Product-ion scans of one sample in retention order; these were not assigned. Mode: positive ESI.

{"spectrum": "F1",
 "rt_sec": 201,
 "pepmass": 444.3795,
 "peak_mz": [59.062,88.110,185.111,317.281,323.229,324.221,363.365,381.372,409.327,409.357,409.382,427.354,427.381,444.379],
 "abundance": [0.274,0.037,0.053,0.035,0.040,0.053,0.165,0.210,0.055,0.095,0.030,0.102,0.101,1.000]}

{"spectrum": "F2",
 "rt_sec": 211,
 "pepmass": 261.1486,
 "peak_mz": [71.955,98.976,98.988,99.981,139.999,140.012,141.003,159.036,159.999,160.035,201.074,202.186,244.117,261.150],
 "abundance": [0.103,0.929,0.181,0.699,0.180,0.072,0.253,0.460,1.000,0.527,0.259,0.346,0.095,0.196]}

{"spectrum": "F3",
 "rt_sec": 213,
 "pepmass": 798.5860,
 "peak_mz": [149.023,167.033,279.161,391.283,798.585],
 "abundance": [0.169,0.060,0.081,1.000,0.216]}

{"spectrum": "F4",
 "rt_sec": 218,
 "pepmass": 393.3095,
 "peak_mz": [71.086,113.131,149.021,150.026,151.028,167.032,168.035,169.036,262.153,280.163,281.165],
 "abundance": [0.054,0.050,1.000,0.923,0.453,0.121,0.122,0.086,0.047,0.086,0.113]}

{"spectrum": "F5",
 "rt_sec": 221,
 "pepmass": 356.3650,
 "peak_mz": [59.063,83.089,88.113,249.187,255.226,298.309,303.307,314.938,321.315,339.283,339.327],
 "abundance": [0.616,0.041,0.045,0.048,0.100,0.085,0.066,0.054,0.117,0.134,1.000]}

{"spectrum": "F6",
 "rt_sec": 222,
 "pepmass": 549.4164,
 "peak_mz": [89.059,133.084,177.113,317.104,335.113,341.337,377.126,489.255,490.264,532.291,532.414,532.451,540.906,549.417],
 "abundance": [0.024,0.036,0.030,0.052,0.024,0.034,0.026,0.272,0.036,0.038,0.028,0.075,0.193,1.000]}

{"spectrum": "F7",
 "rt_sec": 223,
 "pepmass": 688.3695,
 "peak_mz": [149.022,150.025,279.158,280.160,281.162,391.289,392.292,393.296,431.228,551.282,625.416,671.335,671.366,688.367],
 "abundance": [0.234,0.122,0.210,0.181,0.087,0.326,0.608,0.380,0.107,0.315,0.169,0.349,0.157,1.000]}

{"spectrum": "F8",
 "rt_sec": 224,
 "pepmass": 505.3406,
 "peak_mz": [59.062,89.060,133.085,177.112,221.139,362.220,371.242,392.277,447.384,487.418,488.365,496.879,497.374,505.342],
 "abundance": [0.104,0.124,0.119,0.108,0.069,0.110,0.052,0.066,0.135,0.061,0.174,1.000,0.054,0.712]}

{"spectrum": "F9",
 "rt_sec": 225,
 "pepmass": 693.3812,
 "peak_mz": [59.063,301.142,302.146,303.147,413.268,414.274,415.275,633.194,633.292,633.302,633.432,693.388],
 "abundance": [0.029,0.072,0.065,0.038,0.126,0.212,0.193,0.021,0.009,0.013,0.018,1.000]}

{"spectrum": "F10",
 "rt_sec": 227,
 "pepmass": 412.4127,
 "peak_mz": [377.337,395.390,412.416],
 "abundance": [0.044,1.000,0.224]}

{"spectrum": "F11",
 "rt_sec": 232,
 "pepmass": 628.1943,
 "peak_mz": [207.032,223.064,267.001,281.051,297.084,341.019,355.071,371.102,429.091,445.121,593.158,611.167,628.197],
 "abundance": [0.047,0.217,0.155,0.168,0.077,0.151,0.825,1.000,0.141,0.261,0.072,0.061,0.859]}

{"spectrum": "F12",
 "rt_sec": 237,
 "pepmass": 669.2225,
 "peak_mz": [59.062,219.173,279.091,279.156,391.317,413.270,596.370,609.255,609.291,609.375,609.412,625.264,633.400,669.224],
 "abundance": [0.139,0.282,0.068,0.018,0.016,0.047,0.079,0.020,0.021,0.026,0.019,0.013,0.013,1.000]}

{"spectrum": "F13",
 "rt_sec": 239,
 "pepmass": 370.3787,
 "peak_mz": [59.063,121.101,205.189,324.326,325.322,325.333,325.353,335.328,353.340,370.383],
 "abundance": [0.368,0.041,0.071,0.045,0.263,0.067,0.067,0.091,1.000,0.777]}

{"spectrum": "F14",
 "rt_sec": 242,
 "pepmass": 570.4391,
 "peak_mz": [133.064,177.091,255.233,263.235,371.207,377.343,489.471,499.457,507.481,517.463,535.471,553.416,553.484,570.440],
 "abundance": [0.027,0.339,0.033,0.016,0.067,0.017,0.157,0.051,0.058,0.170,0.141,0.027,0.156,1.000]}

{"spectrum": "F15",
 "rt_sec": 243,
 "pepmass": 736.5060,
 "peak_mz": [59.062,184.074,301.142,413.265,654.399,663.381,676.340,676.404,695.424,701.422,718.368,719.446,719.573,736.508],
 "abundance": [0.020,0.026,0.013,0.107,0.019,0.021,0.018,0.024,0.020,0.031,0.025,0.014,0.021,1.000]}

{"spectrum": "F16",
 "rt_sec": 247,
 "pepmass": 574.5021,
 "peak_mz": [149.024,205.085,227.199,279.157,419.425,437.438,465.426,521.451,539.466,557.470],
 "abundance": [0.481,0.365,0.043,0.888,0.225,0.567,0.362,0.078,0.343,1.000]}

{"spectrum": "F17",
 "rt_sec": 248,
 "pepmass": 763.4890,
 "peak_mz": [184.072,219.175,220.177,221.180,393.298,413.272,616.177,690.403,703.410,727.509,746.448,746.470,763.496],
 "abundance": [0.012,0.280,0.193,0.052,0.092,0.013,0.016,0.021,0.069,0.022,0.036,0.029,1.000]}

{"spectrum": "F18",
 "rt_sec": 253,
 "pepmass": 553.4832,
 "peak_mz": [273.237,433.256,433.279,477.245,489.463,493.191,493.289,500.459,517.471,518.465,535.478,536.462,536.483,553.486],
 "abundance": [0.067,0.103,0.125,0.098,0.342,0.075,0.077,0.117,0.398,0.224,0.303,0.223,0.077,1.000]}

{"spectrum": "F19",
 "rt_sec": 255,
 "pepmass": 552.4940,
 "peak_mz": [184.073,335.189,391.368,476.219,476.241,481.443,494.221,494.252,499.450,517.464,534.200,534.465,535.466,552.495],
 "abundance": [0.041,0.043,0.043,0.094,0.044,0.069,0.040,0.093,0.429,1.000,0.044,0.061,0.464,0.630]}

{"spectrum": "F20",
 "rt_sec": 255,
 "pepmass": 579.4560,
 "peak_mz": [301.141,543.483,544.485,561.491,562.493,579.461],
 "abundance": [0.701,0.048,0.071,0.093,0.189,1.000]}

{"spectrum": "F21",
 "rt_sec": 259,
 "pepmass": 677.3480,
 "peak_mz": [59.062,399.293,538.374,543.369,579.539,616.181,617.183,617.387,617.438,619.405,639.428,641.426,677.349],
 "abundance": [0.067,0.031,0.021,0.043,0.119,0.055,0.501,0.045,0.242,0.051,0.024,0.027,1.000]}

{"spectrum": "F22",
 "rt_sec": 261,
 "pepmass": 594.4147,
 "peak_mz": [119.087,245.223,279.233,281.257,405.370,457.300,487.056,523.443,541.461,559.439,559.474,576.492,577.393,577.484],
 "abundance": [0.234,0.061,0.327,0.047,0.092,0.074,0.052,0.057,0.636,0.072,0.735,0.091,1.000,0.574]}

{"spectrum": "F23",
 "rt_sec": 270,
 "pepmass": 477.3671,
 "peak_mz": [59.062,215.143,223.052,271.206,279.114,305.034,335.178,361.096,376.288,417.160,436.309],
 "abundance": [0.086,0.081,0.147,0.151,0.222,0.127,0.421,0.317,0.090,1.000,0.222]}

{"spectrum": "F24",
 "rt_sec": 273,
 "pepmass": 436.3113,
 "peak_mz": [149.022,275.161,376.291,391.287,418.159,419.164,419.320],
 "abundance": [0.101,0.041,0.122,0.086,0.042,1.000,0.113]}

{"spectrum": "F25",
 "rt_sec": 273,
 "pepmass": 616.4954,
 "peak_mz": [149.023,205.087,279.157,338.333,497.144,557.166,599.522,616.502],
 "abundance": [0.461,0.334,1.000,0.052,0.062,0.198,0.111,0.333]}

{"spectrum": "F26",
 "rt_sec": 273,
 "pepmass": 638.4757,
 "peak_mz": [509.186,565.247,621.312],
 "abundance": [0.100,0.077,1.000]}

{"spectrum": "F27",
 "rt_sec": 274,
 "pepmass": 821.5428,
 "peak_mz": [184.074,201.162,219.180,350.167,384.144,568.334,603.340,761.380,786.491,786.528,786.542,804.534,821.534],
 "abundance": [0.059,0.012,0.117,0.146,0.024,0.188,0.031,0.046,0.273,0.070,0.070,0.082,1.000]}

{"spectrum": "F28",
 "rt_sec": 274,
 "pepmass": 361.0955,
 "peak_mz": [83.050,91.054,147.017,159.079,163.073,164.078,210.986,215.148,223.052,240.972,279.115,301.143,305.040,361.098],
 "abundance": [0.026,0.039,0.035,0.031,0.036,0.075,0.024,0.069,0.153,0.057,0.115,0.236,0.183,1.000]}

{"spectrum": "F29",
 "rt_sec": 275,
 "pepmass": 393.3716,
 "peak_mz": [71.086,109.102,113.131,149.024,150.026,151.029,167.034,168.035,169.040,280.163,281.170,393.373],
 "abundance": [0.054,0.115,0.062,1.000,0.919,0.484,0.094,0.147,0.103,0.094,0.132,0.294]}

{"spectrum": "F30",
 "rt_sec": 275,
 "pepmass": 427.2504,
 "peak_mz": [88.112,164.986,179.000,185.120,192.973,194.999,247.077,261.092,263.061,341.126,344.982,383.172,410.369,410.416],
 "abundance": [0.247,0.929,1.000,0.290,0.135,0.339,0.210,0.118,0.118,0.135,0.135,0.143,0.369,0.246]}

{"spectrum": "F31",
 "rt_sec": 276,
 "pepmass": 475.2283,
 "peak_mz": [147.020,363.103,417.161,418.162,419.167,475.228],
 "abundance": [0.072,0.060,0.080,0.265,1.000,0.804]}

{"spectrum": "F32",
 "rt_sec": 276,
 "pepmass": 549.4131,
 "peak_mz": [173.130,237.169,257.197,283.197,317.104,399.268,489.216,489.242,489.263,489.438,507.252,532.285,547.647,549.412],
 "abundance": [0.048,0.051,0.048,0.057,0.046,0.050,0.051,0.174,0.098,0.029,0.030,0.076,0.031,1.000]}

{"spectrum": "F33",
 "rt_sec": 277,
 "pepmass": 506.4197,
 "peak_mz": [88.114,240.238,321.036,321.122,377.090,377.114,377.185,386.309,433.153,489.218,489.301,489.323,489.394,506.423],
 "abundance": [0.713,0.038,0.124,0.058,0.375,0.047,0.087,0.080,0.152,0.636,0.135,0.072,0.036,1.000]}

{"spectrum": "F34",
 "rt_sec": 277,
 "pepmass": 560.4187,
 "peak_mz": [88.114,231.983,560.425],
 "abundance": [0.177,0.009,1.000]}

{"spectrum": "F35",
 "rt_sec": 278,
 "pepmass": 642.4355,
 "peak_mz": [239.238,385.297,487.344,505.354,512.195,513.196,569.262,625.321,625.409,642.437],
 "abundance": [0.051,0.158,0.085,0.268,0.066,0.091,0.092,1.000,0.347,0.328]}

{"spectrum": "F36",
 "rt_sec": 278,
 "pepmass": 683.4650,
 "peak_mz": [510.189,511.192,566.252,567.254,621.315,622.312,623.318],
 "abundance": [0.100,0.150,0.055,0.171,0.041,0.192,1.000]}

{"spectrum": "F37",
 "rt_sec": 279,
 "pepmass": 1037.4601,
 "peak_mz": [417.159,509.177,565.230,565.252,621.312,645.307,647.313,1037.471],
 "abundance": [0.250,0.044,0.045,0.091,1.000,0.041,0.052,0.692]}

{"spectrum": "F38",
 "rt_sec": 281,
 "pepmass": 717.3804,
 "peak_mz": [97.076,124.997,184.072,621.321,717.378],
 "abundance": [0.293,0.030,0.492,0.022,1.000]}

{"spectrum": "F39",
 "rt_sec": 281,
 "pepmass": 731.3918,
 "peak_mz": [111.054,111.091,184.071,201.157,321.255,339.268,414.298,621.323,696.557,713.486,713.560,714.544,714.580,731.396],
 "abundance": [0.040,0.442,0.106,0.024,0.023,0.024,0.260,0.046,0.097,0.078,0.037,0.028,0.143,1.000]}

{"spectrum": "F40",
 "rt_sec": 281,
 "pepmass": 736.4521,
 "peak_mz": [116.143,184.071,621.316,622.324,623.312,623.336],
 "abundance": [1.000,0.065,0.094,0.126,0.187,0.056]}

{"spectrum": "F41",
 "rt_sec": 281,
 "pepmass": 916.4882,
 "peak_mz": [509.185,565.250,621.313,638.339,916.493],
 "abundance": [0.049,0.102,1.000,0.364,0.058]}

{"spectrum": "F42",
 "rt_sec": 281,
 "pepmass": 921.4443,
 "peak_mz": [301.140,643.295,921.448],
 "abundance": [0.165,1.000,0.637]}

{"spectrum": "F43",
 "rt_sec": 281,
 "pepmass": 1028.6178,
 "peak_mz": [565.246,621.314,638.340,1028.613],
 "abundance": [0.070,1.000,0.488,0.247]}

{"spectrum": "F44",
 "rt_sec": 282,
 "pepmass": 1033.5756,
 "peak_mz": [413.267,643.295,1033.573],
 "abundance": [0.380,0.749,1.000]}

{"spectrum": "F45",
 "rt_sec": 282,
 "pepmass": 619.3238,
 "peak_mz": [602.381],
 "abundance": [1.000]}

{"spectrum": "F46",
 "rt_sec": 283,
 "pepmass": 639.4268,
 "peak_mz": [223.052,272.210,279.115,280.119,335.178,336.182,453.124,454.128,509.187,510.190,565.250,566.252,621.313,622.315],
 "abundance": [0.050,0.059,0.063,0.054,0.078,0.097,0.059,0.198,0.158,0.237,0.101,0.335,0.065,1.000]}

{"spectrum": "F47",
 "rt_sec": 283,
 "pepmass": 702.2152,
 "peak_mz": [223.064,267.001,281.054,297.084,341.021,355.072,371.103,429.088,445.123,519.141,643.298,644.297,667.180,702.218],
 "abundance": [0.111,0.078,0.124,0.079,0.182,0.481,0.544,0.387,0.344,0.034,0.134,0.210,0.115,1.000]}

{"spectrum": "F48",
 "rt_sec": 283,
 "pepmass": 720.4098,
 "peak_mz": [83.087,100.112,184.073,185.078,509.195,621.318,660.257,662.551,702.555,720.417],
 "abundance": [0.007,0.068,0.059,0.012,0.006,0.067,0.014,0.005,0.005,1.000]}

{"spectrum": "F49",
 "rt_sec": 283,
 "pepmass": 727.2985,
 "peak_mz": [643.282,645.302,683.285,686.240,727.289],
 "abundance": [0.055,0.366,1.000,0.259,0.562]}

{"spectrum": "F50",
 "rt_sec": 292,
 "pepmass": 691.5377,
 "peak_mz": [184.073,301.141,413.267,691.539],
 "abundance": [0.260,0.250,0.868,1.000]}

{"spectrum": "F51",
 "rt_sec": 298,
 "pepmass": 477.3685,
 "peak_mz": [59.062,86.069,87.078,403.339,427.351,445.365,459.406,459.437,460.283,460.301],
 "abundance": [1.000,0.129,0.049,0.199,0.137,0.335,0.113,0.184,0.057,0.085]}

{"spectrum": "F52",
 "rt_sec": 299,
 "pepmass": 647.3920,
 "peak_mz": [59.063,184.067,545.499,601.452,629.324,645.358,647.393],
 "abundance": [0.007,0.017,0.022,0.008,0.023,0.024,1.000]}

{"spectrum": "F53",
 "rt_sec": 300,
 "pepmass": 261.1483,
 "peak_mz": [98.974,99.977,99.987,140.002,158.996,159.032,160.002,160.029,162.141,201.018,201.066,204.160,219.096],
 "abundance": [1.000,0.177,0.062,0.185,0.079,0.288,0.237,0.333,0.079,0.118,0.147,0.059,0.092]}

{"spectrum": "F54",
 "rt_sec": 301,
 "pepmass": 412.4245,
 "peak_mz": [59.063,83.085,88.115,228.233,297.278,348.334,363.322,377.368,395.389,412.427],
 "abundance": [0.315,0.033,0.030,0.030,0.040,0.034,0.088,0.051,0.705,1.000]}

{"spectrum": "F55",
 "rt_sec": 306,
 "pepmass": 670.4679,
 "peak_mz": [119.086,239.238,385.294,501.361,519.369,653.446,670.476],
 "abundance": [0.136,0.124,0.381,0.231,0.647,1.000,0.902]}

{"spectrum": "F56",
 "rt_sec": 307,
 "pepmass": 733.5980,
 "peak_mz": [184.074,675.547,733.600],
 "abundance": [0.233,1.000,0.179]}

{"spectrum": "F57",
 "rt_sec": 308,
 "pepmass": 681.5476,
 "peak_mz": [59.063,492.469,498.486,509.192,565.237,621.316,621.482,622.480,664.468,681.551],
 "abundance": [0.010,0.011,0.116,0.023,0.013,0.088,0.009,0.220,0.020,1.000]}

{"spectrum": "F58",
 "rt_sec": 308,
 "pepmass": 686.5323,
 "peak_mz": [149.023,167.034,184.073,205.087,279.161,391.284,514.467,638.451,675.547,686.533],
 "abundance": [0.289,0.072,0.159,0.079,0.320,1.000,0.136,0.222,0.679,0.290]}

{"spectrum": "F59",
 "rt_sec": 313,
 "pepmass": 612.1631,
 "peak_mz": [207.032,223.062,266.997,281.050,297.080,299.062,355.070,371.100,373.074,595.141,612.165],
 "abundance": [0.156,0.286,0.064,1.000,0.659,0.161,0.891,0.067,0.065,0.354,0.887]}

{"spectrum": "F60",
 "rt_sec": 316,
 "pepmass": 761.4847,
 "peak_mz": [184.073,185.076,219.174,632.332,688.396,702.568,703.570,723.543,731.528,744.464],
 "abundance": [0.178,0.047,0.119,0.046,0.059,0.142,1.000,0.076,0.053,0.048]}

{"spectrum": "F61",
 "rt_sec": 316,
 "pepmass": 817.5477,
 "peak_mz": [217.159,219.174,260.164,346.178,564.346,632.331,688.396,744.464,782.511,817.553],
 "abundance": [0.109,0.613,0.047,0.138,0.569,0.232,0.260,0.137,0.285,1.000]}

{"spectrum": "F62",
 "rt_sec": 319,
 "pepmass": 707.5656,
 "peak_mz": [494.497,500.484,524.502,648.492,705.307,707.572],
 "abundance": [0.012,0.016,0.112,0.212,0.009,1.000]}

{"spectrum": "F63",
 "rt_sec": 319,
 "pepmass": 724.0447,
 "peak_mz": [540.475,541.477,664.471,665.471,724.045],
 "abundance": [0.851,0.290,1.000,0.443,0.175]}

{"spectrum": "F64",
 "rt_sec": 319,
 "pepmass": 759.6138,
 "peak_mz": [184.073,701.563],
 "abundance": [0.205,1.000]}

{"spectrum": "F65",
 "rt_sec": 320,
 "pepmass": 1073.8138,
 "peak_mz": [540.470,664.474,723.536,724.540],
 "abundance": [0.042,0.180,1.000,0.091]}

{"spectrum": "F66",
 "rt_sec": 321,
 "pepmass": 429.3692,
 "peak_mz": [59.061,149.094,163.110,165.090,177.091,179.102,191.107,205.123,261.182,380.356,383.339,401.340,412.391,429.374],
 "abundance": [0.023,0.022,0.046,0.379,0.019,0.024,0.023,0.029,0.026,0.019,0.049,0.026,0.028,1.000]}

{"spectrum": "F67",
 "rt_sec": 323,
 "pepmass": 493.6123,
 "peak_mz": [59.066,60.083,101.114,102.126,103.088,103.129,215.130,345.149,445.364],
 "abundance": [0.049,0.049,0.072,1.000,0.206,0.220,0.105,0.089,0.101]}

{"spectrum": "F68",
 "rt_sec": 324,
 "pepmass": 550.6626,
 "peak_mz": [59.064,88.110,239.149,271.111,279.157,317.100,351.282,533.461,550.668],
 "abundance": [0.177,0.043,0.142,0.019,0.019,0.082,0.193,0.026,1.000]}

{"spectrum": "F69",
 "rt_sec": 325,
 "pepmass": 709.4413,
 "peak_mz": [59.063,88.112,89.113,184.071,186.080,263.242,319.125,431.233,431.243,431.375,649.466,650.484,650.522,709.432],
 "abundance": [0.021,0.047,0.005,0.031,0.005,0.006,0.007,0.008,0.005,0.016,0.010,0.019,0.006,1.000]}

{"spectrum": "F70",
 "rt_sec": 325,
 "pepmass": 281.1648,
 "peak_mz": [149.024,150.027,151.029,206.090,207.093,281.165],
 "abundance": [0.592,0.840,1.000,0.076,0.185,0.202]}

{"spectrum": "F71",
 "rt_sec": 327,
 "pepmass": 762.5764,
 "peak_mz": [184.074,704.527],
 "abundance": [0.136,1.000]}

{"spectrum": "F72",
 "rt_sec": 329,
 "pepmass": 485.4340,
 "peak_mz": [59.062,71.058,265.262,272.282,324.328,467.362,467.458,468.416,485.438],
 "abundance": [0.259,0.020,0.026,0.013,0.032,0.017,0.025,0.127,1.000]}

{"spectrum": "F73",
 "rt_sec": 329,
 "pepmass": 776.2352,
 "peak_mz": [184.072,223.064,281.049,297.084,341.018,355.069,371.103,429.088,445.119,503.111,519.140,717.448,741.193,776.238],
 "abundance": [0.057,0.046,0.106,0.044,0.103,0.307,0.357,0.183,0.198,0.121,0.055,0.038,0.139,1.000]}

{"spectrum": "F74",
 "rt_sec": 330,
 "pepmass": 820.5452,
 "peak_mz": [59.064,184.075,637.481,689.546,689.560,711.547,761.451,761.471,761.506,762.523,762.560,762.586,802.557,820.542],
 "abundance": [0.008,0.021,0.103,0.008,0.007,0.017,0.019,0.054,0.012,0.005,0.014,0.019,0.016,1.000]}

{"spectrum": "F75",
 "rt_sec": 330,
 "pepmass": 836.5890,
 "peak_mz": [184.074,778.532,836.586],
 "abundance": [0.101,1.000,0.223]}

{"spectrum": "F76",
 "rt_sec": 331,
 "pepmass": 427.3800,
 "peak_mz": [121.101,139.113,185.116,203.132,297.241,315.255,341.137,367.375,410.383,410.408,427.381],
 "abundance": [0.059,0.220,0.854,0.102,0.131,0.270,0.083,0.051,0.109,0.109,1.000]}

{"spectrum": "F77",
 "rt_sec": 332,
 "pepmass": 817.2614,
 "peak_mz": [59.064,179.106,184.070,219.174,490.288,688.406,730.527,732.545,752.524,759.545,786.543,800.518,800.544,817.265],
 "abundance": [0.084,0.078,0.114,0.156,0.084,0.124,0.651,0.119,0.078,0.078,0.071,0.089,0.080,1.000]}

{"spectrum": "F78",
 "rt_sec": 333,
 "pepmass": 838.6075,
 "peak_mz": [184.073,753.530,780.559,820.599,838.605],
 "abundance": [0.109,0.051,1.000,0.050,0.300]}

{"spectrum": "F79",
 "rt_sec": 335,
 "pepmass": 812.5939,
 "peak_mz": [184.073,754.539,812.592],
 "abundance": [0.120,1.000,0.548]}

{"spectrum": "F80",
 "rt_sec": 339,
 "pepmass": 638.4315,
 "peak_mz": [88.112,453.133,509.185,565.246,621.308,638.436],
 "abundance": [0.042,0.066,0.222,0.134,1.000,0.199]}

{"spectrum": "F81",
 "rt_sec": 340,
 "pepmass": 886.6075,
 "peak_mz": [101.077,102.123,103.087,516.300,752.503,778.561,779.526,804.530,804.555,804.598,826.518,828.566,842.547,886.606],
 "abundance": [0.018,0.021,0.059,0.018,0.028,0.023,0.034,0.066,0.028,0.023,0.052,0.061,0.050,1.000]}

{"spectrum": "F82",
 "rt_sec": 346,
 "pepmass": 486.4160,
 "peak_mz": [57.074,71.086,85.104,99.117,113.133,141.164,155.180,183.210,197.230,199.099,253.288,353.308,469.394,486.417],
 "abundance": [0.065,0.051,0.052,0.048,0.047,0.043,0.048,0.053,0.047,0.146,0.309,0.392,1.000,0.974]}

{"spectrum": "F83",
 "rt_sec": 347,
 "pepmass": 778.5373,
 "peak_mz": [146.981,184.072,573.490,595.470,719.463,778.541],
 "abundance": [0.009,0.007,0.022,0.101,0.123,1.000]}

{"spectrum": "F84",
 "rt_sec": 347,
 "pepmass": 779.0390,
 "peak_mz": [146.982,184.071,184.080,573.486,595.477,596.468,596.497,719.466,719.494,720.467,720.494,727.544,756.533,779.036],
 "abundance": [0.146,0.220,0.085,0.082,1.000,0.250,0.160,0.568,0.160,0.386,0.119,0.066,0.218,0.397]}

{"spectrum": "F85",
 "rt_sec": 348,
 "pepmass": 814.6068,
 "peak_mz": [184.074,756.559,814.608],
 "abundance": [0.112,1.000,0.277]}

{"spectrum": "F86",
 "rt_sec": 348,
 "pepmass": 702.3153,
 "peak_mz": [184.073,185.074,282.277,684.559,685.571],
 "abundance": [1.000,0.056,0.069,0.080,0.080]}

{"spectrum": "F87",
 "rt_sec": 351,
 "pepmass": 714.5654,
 "peak_mz": [184.073,542.494,573.490,666.488,703.578],
 "abundance": [0.386,0.158,0.390,0.297,1.000]}

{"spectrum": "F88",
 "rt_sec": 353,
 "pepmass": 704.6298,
 "peak_mz": [125.000,184.073,185.076,686.569,702.326],
 "abundance": [0.053,1.000,0.431,0.128,0.074]}

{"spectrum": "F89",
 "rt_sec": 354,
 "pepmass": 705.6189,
 "peak_mz": [184.073,185.076,186.078,687.572],
 "abundance": [1.000,0.396,0.172,0.066]}

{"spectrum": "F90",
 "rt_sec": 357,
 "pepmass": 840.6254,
 "peak_mz": [184.073,782.571,840.621],
 "abundance": [0.105,1.000,0.234]}

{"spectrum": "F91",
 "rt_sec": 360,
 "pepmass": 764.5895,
 "peak_mz": [184.073,337.274,579.541,623.506,706.542,751.571],
 "abundance": [0.500,0.053,0.073,0.869,1.000,0.049]}

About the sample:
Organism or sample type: Homo sapiens
Material: plasma
Clinical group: diabetic
Neuropathy: present
Method: reversed-phase LC-MS positive mode QTOF
Dataset: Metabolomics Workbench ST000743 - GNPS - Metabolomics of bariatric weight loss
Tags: Metabolomics Workbench, ST000743, MS analysis
